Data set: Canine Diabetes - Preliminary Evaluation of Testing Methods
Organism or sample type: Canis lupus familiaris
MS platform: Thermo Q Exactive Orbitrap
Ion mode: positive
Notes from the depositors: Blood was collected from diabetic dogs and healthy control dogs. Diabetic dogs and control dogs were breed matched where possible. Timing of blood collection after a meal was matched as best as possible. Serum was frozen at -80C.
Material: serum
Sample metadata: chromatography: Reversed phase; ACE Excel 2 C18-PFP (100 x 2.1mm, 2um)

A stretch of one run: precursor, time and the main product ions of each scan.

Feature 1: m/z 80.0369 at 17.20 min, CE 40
[52.0186,51] [53.0264,42] [53.9978,21] [54.0341,999] [80.0369,79]

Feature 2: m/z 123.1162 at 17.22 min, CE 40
[82.0525,999] [83.0559,22]

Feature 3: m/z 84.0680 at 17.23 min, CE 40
[55.0548,19] [56.0498,207] [67.0418,19] [69.0449,999]

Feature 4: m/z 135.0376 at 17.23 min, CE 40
[52.0184,12] [68.0371,67] [69.0211,25] [83.0239,30] [84.0320,129] [93.0446,999] [94.0526,598]

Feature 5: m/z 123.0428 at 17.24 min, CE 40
[82.0525,999] [83.0561,21]

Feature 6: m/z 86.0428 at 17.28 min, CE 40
[70.0482,391] [86.0429,999]

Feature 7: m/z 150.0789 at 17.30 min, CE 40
[67.0291,999] [68.0325,73]

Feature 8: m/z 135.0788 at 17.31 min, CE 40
[68.0372,74] [83.0239,29] [84.0320,115] [93.0446,999] [94.0526,535] [95.0557,27] [135.0794,221]

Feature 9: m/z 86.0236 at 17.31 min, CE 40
[61.2359,944] [62.2107,988] [71.8437,999]

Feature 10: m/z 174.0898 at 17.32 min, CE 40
[80.9674,720] [116.9931,701] [133.0629,999] [154.1873,665]

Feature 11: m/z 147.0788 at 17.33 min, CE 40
[55.4616,130] [59.5298,143] [65.0261,148] [105.0448,999] [108.1976,137] [147.0786,706]

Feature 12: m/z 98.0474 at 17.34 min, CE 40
[55.0545,34] [56.0372,999] [56.0497,155] [98.0478,112]

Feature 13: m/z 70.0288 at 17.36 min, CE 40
[55.0182,19] [70.0290,999]

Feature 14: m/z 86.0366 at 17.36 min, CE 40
[53.8075,981] [65.0455,999] [75.1967,937]

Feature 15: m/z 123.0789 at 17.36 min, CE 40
[82.0524,999] [83.0557,36] [123.0793,11]

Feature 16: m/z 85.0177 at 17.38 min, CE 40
[69.0449,999] [70.0482,46]

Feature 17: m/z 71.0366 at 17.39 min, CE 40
[54.0341,11] [55.0183,176] [71.0367,999]

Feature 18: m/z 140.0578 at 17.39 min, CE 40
[68.9258,59] [69.9924,90] [70.9652,48] [81.0209,999] [86.0320,44] [118.0762,49] [140.0578,834]

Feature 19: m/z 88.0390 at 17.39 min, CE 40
[69.9921,629] [70.0579,748] [88.0392,999]

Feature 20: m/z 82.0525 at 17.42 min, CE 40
[50.0066,15] [54.0342,999] [55.0376,78] [55.0548,25] [78.0345,17] [82.0525,25]

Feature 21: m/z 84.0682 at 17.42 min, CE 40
[51.3623,47] [56.0499,62] [61.7021,49] [69.0449,999]

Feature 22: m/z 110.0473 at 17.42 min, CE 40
[56.0133,159] [69.0397,163] [83.0605,999] [93.0446,207]

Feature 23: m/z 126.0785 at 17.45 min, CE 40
[53.6984,740] [57.3605,999] [58.1857,752] [60.0089,732] [63.4680,801] [65.6612,791] [107.5420,867] [115.5016,835]

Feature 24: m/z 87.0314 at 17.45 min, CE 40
[81.6507,999] [84.3231,906]

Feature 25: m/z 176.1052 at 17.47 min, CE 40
[56.1262,847] [134.0709,999]

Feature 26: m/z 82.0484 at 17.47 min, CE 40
[53.9979,27] [54.0342,999] [55.0375,78] [82.0481,31]

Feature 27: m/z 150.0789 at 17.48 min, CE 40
[67.0292,999] [68.0326,72]

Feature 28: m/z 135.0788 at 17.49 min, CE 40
[67.0418,14] [68.0370,62] [83.0242,36] [84.0319,114] [93.0446,999] [94.0525,572] [95.0553,13] [95.0605,16] [135.0792,242]

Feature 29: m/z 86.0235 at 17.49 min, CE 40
[57.0968,398] [59.2875,396] [76.6650,400] [86.0236,999]
